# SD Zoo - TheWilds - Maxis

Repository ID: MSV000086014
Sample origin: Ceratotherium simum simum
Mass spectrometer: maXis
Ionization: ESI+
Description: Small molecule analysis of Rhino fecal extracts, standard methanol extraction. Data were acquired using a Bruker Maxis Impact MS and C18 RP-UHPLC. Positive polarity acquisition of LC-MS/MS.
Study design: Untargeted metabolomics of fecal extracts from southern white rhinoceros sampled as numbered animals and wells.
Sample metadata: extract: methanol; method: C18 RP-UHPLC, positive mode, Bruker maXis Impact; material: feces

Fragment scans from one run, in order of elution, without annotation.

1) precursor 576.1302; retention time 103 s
#m/z, RA
254.0352, 1000
415.0818, 822
236.0243, 581
397.0709, 500
218.0129, 355
210.0435, 311
192.0344, 283
345.1124, 278
327.1019, 262
272.0438, 214
228.0557, 210
174.0237, 179
105.0345, 172
398.0728, 130
255.0352, 128
416.0841, 100
180.0661, 96
309.0909, 88
328.1058, 82
371.0906, 79
453.0273, 65
346.1135, 63
237.0264, 52
358.0601, 47
417.0841, 45
219.0152, 42
273.0484, 41

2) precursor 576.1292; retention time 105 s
#m/z, RA
254.0349, 1000
415.0821, 844
236.0240, 635
397.0718, 561
218.0135, 418
327.1033, 390
210.0446, 352
345.1139, 295
192.0341, 277
228.0553, 275
272.0449, 257
105.0343, 216
416.0859, 174
174.0232, 151
371.0891, 143
180.0673, 119
398.0735, 109
353.0822, 101
309.0936, 84
237.0263, 79
471.0388, 76
255.0382, 70
346.1147, 65
453.0285, 58
358.0583, 57
328.1066, 55
510.0484, 49
106.0375, 47

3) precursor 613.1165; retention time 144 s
#m/z, RA
268.0495, 1000
425.1003, 646
250.0397, 582
216.0637, 524
232.0293, 502
286.0611, 395
355.1331, 249
224.0619, 206
438.0530, 132
269.0545, 127
426.1123, 114
307.0584, 113
206.0501, 94
420.0413, 77
194.0794, 67
368.0833, 66
91.0556, 58
337.1209, 54
481.0554, 54
217.0661, 42
421.0413, 40

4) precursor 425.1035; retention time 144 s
#m/z, RA
268.0498, 1000
206.0502, 930
250.0401, 825
232.0279, 568
224.0611, 540
286.0598, 499
188.0387, 441
355.1348, 370
425.1063, 233
233.0905, 197
212.0659, 174
232.9889, 144
194.0807, 127
128.9742, 121
207.0496, 119
225.0645, 119
233.0320, 110
251.0425, 110
337.1190, 102
287.0673, 97
356.1354, 97
167.0381, 95
146.9861, 93
153.0271, 89
278.0634, 89
241.0357, 88
307.0596, 87
189.0408, 82
91.0562, 74
346.1010, 74
130.0860, 69
156.0731, 66
159.0103, 63
238.0390, 63
124.0772, 62
269.0508, 61

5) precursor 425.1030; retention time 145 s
#m/z, RA
206.0498, 1000
224.0601, 936
268.0497, 758
232.0293, 540
128.9740, 502
188.0399, 502
250.0385, 499
212.0654, 314
286.0610, 308
355.1341, 305
232.9879, 258
425.1001, 227
233.0913, 203
146.9829, 201
225.0651, 156
287.0622, 134
91.0562, 124
156.0758, 103
356.1360, 94
167.0389, 80
189.0490, 74
269.0605, 74
96.9849, 70
233.0332, 69
207.0529, 68
177.0212, 66
251.0453, 61
161.0302, 59
337.1277, 59
149.0320, 54
291.1585, 52
346.0870, 52
270.0538, 52
242.0728, 51
307.0591, 50
167.0705, 50

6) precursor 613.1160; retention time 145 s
#m/z, RA
268.0506, 1000
425.1017, 635
250.0392, 589
216.0641, 431
232.0310, 334
286.0633, 277
206.0511, 208
420.0416, 201
269.0533, 141
355.1360, 115
224.0585, 106
194.0786, 97
426.1057, 92
438.0563, 91
381.0434, 79
251.0420, 75
421.0440, 70
481.0605, 70
463.0512, 69
232.9846, 69
439.0481, 66
476.0042, 60
287.0675, 59
188.0398, 56
307.0583, 54
551.2562, 52
440.0521, 50
225.0716, 46
238.0587, 45
319.0552, 44
233.0315, 44
234.0303, 44

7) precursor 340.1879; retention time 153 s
#m/z, RA
223.1084, 1000
123.0560, 121
224.1122, 108
180.1033, 107
101.0593, 63
176.0753, 43

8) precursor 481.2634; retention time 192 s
#m/z, RA
481.2634, 1000
110.0710, 132
156.0776, 130
84.0818, 60
281.0830, 58
465.2734, 52
255.1019, 50
299.0941, 45
326.1094, 41
136.0638, 40
370.1048, 39
434.2896, 38
159.0813, 38
418.2485, 37
165.1026, 36
211.0821, 36
241.0928, 35
325.1102, 35
436.2751, 33
191.0696, 31
149.0625, 31
337.1196, 31
479.0771, 30
479.2496, 30
434.2677, 29
171.0746, 29
181.1041, 28
209.0865, 27
264.1068, 27
221.0603, 27
253.1221, 27
277.1175, 26
295.1219, 26
133.0649, 26
235.1079, 25

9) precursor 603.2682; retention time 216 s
#m/z, RA
415.1644, 1000
263.0812, 531
245.0707, 358
416.1677, 218
227.0601, 186
433.1751, 60
264.0844, 50
417.1703, 42
281.0926, 41

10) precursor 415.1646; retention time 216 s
#m/z, RA
245.0706, 1000
263.0810, 954
227.0600, 718
209.0499, 169
264.0844, 89
246.0743, 79
415.1624, 68
281.0909, 53
228.0643, 46
171.0351, 46
153.0230, 40

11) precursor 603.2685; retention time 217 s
#m/z, RA
415.1639, 1000
263.0803, 733
245.0713, 384
227.0594, 247
416.1678, 174
433.1737, 87
246.0741, 77
419.1633, 70
264.0832, 63
281.0857, 53
417.1749, 52
269.1303, 41
353.0990, 40

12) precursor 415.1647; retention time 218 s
#m/z, RA
245.0726, 1000
263.0818, 683
227.0621, 308
413.2585, 152
123.0431, 142
225.1084, 135
209.0760, 124
264.0787, 112
343.0802, 96
157.1031, 84
299.0931, 83
211.0923, 82
223.0910, 81
387.0828, 81
146.0957, 72
325.0759, 72
188.0720, 70
341.0719, 70
357.0724, 69
415.1709, 69
228.0580, 67
287.1649, 67
176.0693, 66
412.2381, 65
271.1257, 62
84.0820, 59
188.0945, 59
218.1178, 59
413.1952, 57
243.1452, 56
238.1258, 55
267.1248, 55
148.0780, 54

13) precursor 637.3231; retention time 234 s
#m/z, RA
344.1750, 1000
637.3214, 411
343.1666, 316
305.1506, 315
345.1792, 281
287.1387, 243
321.1480, 205
303.1349, 161
512.2388, 132
469.2546, 121
306.1574, 56
322.1482, 51
346.1768, 49
288.1413, 47
470.2594, 45
333.0623, 44
245.1261, 41

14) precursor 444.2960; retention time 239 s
#m/z, RA
160.0974, 1000
302.1971, 375
258.1694, 279
142.0861, 260
136.0644, 233
444.2943, 203
123.0429, 132
303.2048, 125
426.2905, 121
266.1757, 117
188.1284, 111
259.1697, 99
238.1794, 91
126.0893, 88
442.2765, 86
442.3202, 80
132.0868, 78
135.1178, 76
143.0889, 74
173.0945, 74
110.0714, 69
112.0762, 67
101.0623, 66
302.1144, 63
211.1319, 63
221.0785, 63
173.1335, 61
251.1115, 61
168.1028, 60
342.2225, 57
131.0010, 57
425.2751, 57
293.1646, 56
193.0834, 55
383.1758, 55
183.0680, 54

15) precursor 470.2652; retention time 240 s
#m/z, RA
345.1804, 1000
470.2649, 561
346.1849, 230
156.0768, 198
468.3087, 191
267.1206, 158
166.0886, 118
110.0707, 102
344.1693, 91
467.2950, 65
285.1628, 64
277.0945, 60
209.0785, 59
272.1502, 58
147.0797, 54
267.1540, 51
421.2940, 50
347.1891, 49
283.1169, 48
303.1698, 48
123.0441, 47
126.0913, 47
161.0952, 45
121.1019, 45
83.0862, 44
345.1285, 43
119.0877, 42
157.0650, 42
259.0880, 42
137.0964, 42
269.1309, 42
242.1400, 41
195.0989, 40

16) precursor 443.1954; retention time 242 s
#m/z, RA
277.0969, 1000
259.0855, 911
241.0753, 606
160.0982, 300
315.1340, 224
302.1952, 212
443.1938, 177
223.0658, 135
260.0869, 128
295.1052, 118
278.1013, 113
242.0802, 102
136.0624, 85
237.1051, 75
426.2758, 74
238.1819, 61
266.1761, 55
142.0904, 54
121.1002, 52
123.1180, 52
239.1301, 50
270.1253, 49
258.1726, 46
284.1883, 46
200.1293, 45
209.0817, 45
281.0954, 42
231.1662, 42
423.2976, 42

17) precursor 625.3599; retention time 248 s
#m/z, RA
622.0283, 1000
623.0321, 234
540.0072, 117
468.2498, 82
593.3329, 59
477.9907, 51

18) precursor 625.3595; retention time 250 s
#m/z, RA
622.0284, 1000
623.0329, 235
540.0061, 121
468.2495, 107
593.3335, 99
344.1740, 47
477.9915, 45
558.0165, 42

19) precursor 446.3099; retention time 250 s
#m/z, RA
160.0981, 1000
136.0634, 523
142.0868, 308
260.1879, 97
302.1966, 96
258.1742, 95
161.1019, 84
156.0762, 71
446.3112, 69
101.0614, 62
404.3002, 54
110.0716, 52
444.2960, 51
130.0856, 47
403.0872, 47
426.2897, 42
126.0960, 41
372.2434, 41

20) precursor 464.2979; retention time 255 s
#m/z, RA
464.3032, 1000
136.0632, 400
152.0578, 149
462.2789, 137
163.0766, 73
248.1680, 61
407.0742, 61
281.1326, 59
139.1126, 54
273.0438, 53
291.2026, 47
351.1928, 41
292.1945, 40
121.1016, 40
147.1174, 40
171.1146, 39
148.0753, 39
255.1222, 39
97.0657, 38
232.1328, 38
95.0866, 37
346.2026, 35
203.0251, 34
253.2006, 33
110.0731, 33
316.1274, 33
145.1046, 32
365.2435, 32
159.1161, 31
329.1148, 31
364.2484, 31
162.0952, 31
178.0831, 31
279.1077, 30
302.0446, 30
445.2299, 30

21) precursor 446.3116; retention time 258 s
#m/z, RA
160.0976, 1000
136.0634, 407
142.0872, 294
260.1859, 191
211.1337, 69
101.0615, 67
428.3003, 59
161.1031, 57
110.0712, 56
261.1902, 54
107.0523, 52
133.0668, 50
332.2056, 50
107.0866, 49

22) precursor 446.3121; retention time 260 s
#m/z, RA
160.0980, 1000
136.0626, 954
142.0871, 426
332.2089, 139
260.1887, 128
101.0624, 115
143.0894, 71
137.0640, 64
161.1029, 60
156.0808, 59
147.1149, 58
428.3047, 55
130.0871, 44
114.0924, 42
293.2090, 41
135.1186, 41
139.1113, 40

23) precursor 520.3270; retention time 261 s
#m/z, RA
520.3272, 1000
420.2757, 56
402.2634, 54
518.2752, 30
384.2534, 27
251.1203, 24
197.1353, 22
215.1433, 22
101.0591, 22
159.1176, 22
355.0808, 21
517.3145, 21
348.2182, 21
517.2333, 21
130.0642, 19
477.1141, 19
295.1139, 19
164.0552, 18
151.0049, 18
169.1043, 18
289.1522, 17
295.1967, 17
237.1083, 17
123.0466, 17
429.2139, 17
239.0650, 17
501.2923, 17

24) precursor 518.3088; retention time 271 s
#m/z, RA
518.3106, 1000
400.2466, 114
382.2384, 70
418.2583, 65
159.1181, 50
401.2492, 43
135.0841, 39
308.1627, 35
311.1413, 34
441.3026, 34
239.0939, 32
255.1222, 32
501.2941, 30
177.0908, 29
232.1329, 29
212.1383, 29
173.1352, 28
349.1732, 28
147.1188, 28
516.3362, 28
144.0810, 28
195.0990, 26
133.1029, 26
419.2636, 26
137.0614, 25
83.0501, 24
185.1363, 24
93.0714, 24
111.0845, 24
515.4031, 24
221.1126, 23
329.1990, 23
220.1153, 22
237.1086, 22
447.2807, 22
211.1349, 21

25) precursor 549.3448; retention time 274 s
#m/z, RA
300.1841, 1000
299.1768, 444
549.3437, 378
425.2675, 234
301.1872, 205
424.2596, 120
426.2724, 66

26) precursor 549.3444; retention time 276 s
#m/z, RA
300.1839, 1000
299.1768, 422
549.3432, 242
425.2658, 184
301.1880, 154
424.2615, 96

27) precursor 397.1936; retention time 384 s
#m/z, RA
397.1986, 1000
95.0861, 186
135.1175, 104
209.0810, 93
193.0852, 90
109.1007, 80
163.1495, 72
81.0704, 65
379.3104, 63
296.2953, 58
159.1188, 56
119.0861, 52
139.0077, 52
223.1669, 50
237.1106, 48
107.0876, 47
289.2180, 47
395.2237, 47
161.1346, 46
215.1804, 45
133.1029, 42
173.1335, 41
121.0667, 40
157.1035, 40
105.0718, 39

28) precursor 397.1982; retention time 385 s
#m/z, RA
397.2000, 1000
345.1914, 87
237.1086, 84
175.1516, 83
207.0995, 79
109.1021, 69
163.1150, 64
97.0633, 61
93.0704, 60
159.1181, 57
149.1377, 57
135.1185, 55
147.1193, 54
301.2180, 53
191.0362, 49
317.2460, 48
379.3185, 44
161.1331, 41
173.1396, 40
181.0878, 40
296.2975, 40

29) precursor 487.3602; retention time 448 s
#m/z, RA
487.3611, 1000
133.1027, 137
137.0593, 85
411.2276, 36
139.0067, 36
181.0841, 35
209.0815, 34
223.0925, 31
195.1023, 31
207.1014, 29
193.0820, 28
139.0757, 27
311.1800, 27
123.0382, 25
171.0037, 25
311.1415, 25

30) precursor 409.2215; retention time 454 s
#m/z, RA
237.1082, 1000
217.1605, 901
179.1043, 748
235.1295, 679
407.2008, 673
251.1291, 589
153.0526, 584
409.2266, 569
407.2875, 550
203.1418, 540
189.1287, 525
293.1326, 525
223.0929, 510
135.1165, 505
295.1542, 505
267.1638, 500
123.0414, 446
163.0727, 376

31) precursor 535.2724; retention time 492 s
#m/z, RA
535.2703, 1000
123.0433, 92
533.2704, 57
255.1211, 49
295.1544, 45
165.0547, 43
137.0603, 43
463.2928, 41
507.2767, 40
476.2493, 40
533.4022, 39
293.1346, 38
179.0702, 36
181.0879, 36
475.2307, 35

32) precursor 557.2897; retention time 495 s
#m/z, RA
123.0431, 1000
251.1272, 768
295.1495, 620
311.1437, 511
237.1108, 450
137.0604, 444
299.0656, 433
197.0796, 430
193.0846, 405
281.1398, 399
355.0742, 391
269.1369, 385
253.1100, 369
181.0842, 366
255.1178, 357
123.0841, 352
555.3175, 335
286.0273, 299
195.0977, 293
295.1108, 291
221.1171, 262
219.0995, 251
225.0436, 240
300.0677, 235
283.1222, 226
223.0670, 224
279.1227, 224
209.0791, 218
179.0687, 212
267.1228, 212
351.2169, 212

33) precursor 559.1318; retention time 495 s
#m/z, RA
559.1310, 1000
123.0434, 266
137.0574, 132
311.1461, 127
181.0820, 121
237.1141, 85
295.1506, 81
211.0953, 78
427.2287, 73
557.2829, 73
209.0772, 70
223.0973, 63
191.1020, 61
177.0921, 60
179.0696, 59
195.0983, 58
97.0673, 57
265.0263, 51
239.0869, 48
164.0820, 48
349.1620, 48
123.0844, 46
251.1250, 46

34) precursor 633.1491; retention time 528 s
#m/z, RA
633.1504, 1000
255.1200, 100
329.1578, 99
193.0850, 99
137.0594, 91
237.1084, 90
197.0825, 88
123.0410, 80
226.9447, 79
385.1855, 76
293.1772, 71
195.0985, 69
181.0818, 59
367.1801, 58
309.1712, 55
313.1689, 55
327.1343, 54
615.4610, 54
311.1384, 52
631.2758, 52
221.1182, 51
307.1483, 51
371.2102, 51
211.0910, 49
325.1600, 49
359.2078, 49
209.0770, 48
321.1294, 48

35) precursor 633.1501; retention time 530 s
#m/z, RA
633.1506, 1000
329.1567, 113
295.1536, 72
181.0842, 61
209.0768, 56
195.1014, 47
369.1935, 45
385.1869, 42
237.1120, 40
271.1131, 38
255.1207, 38
123.0413, 34
309.1672, 33
223.0964, 33
205.0428, 29
355.1836, 27
221.1214, 27
272.1248, 26
235.1347, 25
211.0965, 25
265.1462, 25
251.1349, 23
265.1105, 23
311.1490, 23
249.1147, 22
313.1641, 22
269.1396, 22
335.1880, 22
359.0375, 21

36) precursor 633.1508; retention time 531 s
#m/z, RA
633.1517, 1000
181.0840, 120
329.1565, 117
123.0426, 91
137.0580, 90
255.1200, 62
357.0652, 60
311.1486, 58
321.1655, 57
177.0890, 55
193.0843, 55
630.3061, 51
385.1800, 49
341.1618, 49
271.1194, 48
279.1544, 48
341.1923, 47
209.0829, 46
251.1193, 46
221.1223, 45
163.0739, 41
356.0702, 38
180.0701, 38
325.1621, 37
182.0542, 36
327.1729, 36
343.1684, 36
313.1649, 35
631.3371, 35
369.1698, 33
309.1630, 33

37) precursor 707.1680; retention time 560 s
#m/z, RA
707.1678, 1000
255.1199, 44
295.1536, 43
123.0449, 42
197.0783, 38
269.1411, 34
181.0848, 30
237.1092, 28
371.1664, 25
271.1133, 25
399.1950, 25
251.1274, 24
195.1014, 24
355.0744, 23
365.1905, 20
193.0855, 20
224.0658, 19
401.1735, 19
329.1577, 19
421.2309, 19
239.1243, 19
705.3452, 18
403.1904, 18
343.1724, 18
351.1436, 17
356.0703, 17
367.1578, 17
265.1015, 16
293.1337, 16
437.2161, 16
430.1022, 16
311.1471, 16
239.0906, 16
299.0613, 15
309.1657, 15
401.2170, 15

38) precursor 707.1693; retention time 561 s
#m/z, RA
707.1687, 1000
181.0829, 68
295.1544, 50
237.1140, 45
705.3691, 45
329.1590, 41
197.0758, 37
311.1455, 36
385.1800, 33
271.1177, 31
255.1173, 31
399.1914, 30
351.1776, 28
267.1229, 27
349.1568, 27
209.0791, 27
253.1381, 27
387.1976, 26
688.2003, 26
356.0697, 26
179.0689, 25
403.1999, 24
279.1224, 24
238.1128, 23
195.0994, 22
216.9273, 21
323.1479, 21
425.2477, 21
179.1046, 20
132.9848, 20
223.0965, 20
367.1715, 20
369.1866, 20
165.0532, 19
269.1400, 19
137.0622, 19

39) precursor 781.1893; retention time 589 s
#m/z, RA
781.1904, 1000
237.1090, 159
137.0578, 126
209.0818, 123
385.1842, 116
369.1896, 108
216.9261, 104
123.0415, 100
193.0859, 96
226.9515, 91
425.2120, 88
367.2101, 86
255.1225, 81
295.1512, 77
459.2177, 72
351.1662, 71
397.1887, 70
329.1527, 69
251.1233, 66
271.1120, 65
325.1610, 65
779.3978, 65
439.1954, 63
235.1307, 59
327.1704, 58
181.0839, 57
379.2079, 55
409.2273, 55
371.0981, 53
409.1888, 52
464.2581, 51
177.0898, 49
441.2158, 49
395.1997, 48
211.0908, 48
779.4420, 48

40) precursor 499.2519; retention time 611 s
#m/z, RA
123.0426, 1000
237.1098, 750
181.0841, 640
137.0583, 449
195.1015, 438
251.1275, 393
295.1522, 352
179.0685, 342
255.1196, 312
177.0892, 294
197.0794, 293
209.0781, 288
235.1300, 253
223.0926, 243
499.2526, 215
309.1666, 208
369.1904, 202
253.1404, 191
311.1480, 171
163.0740, 168
497.2646, 167
158.9650, 162
193.0841, 160
226.9522, 143
293.1688, 143
267.1208, 142
183.0628, 122
293.1350, 120
239.1249, 115
90.9781, 108
179.1083, 107
283.1105, 104
253.1059, 101
238.1139, 96
207.1001, 85
325.1642, 82
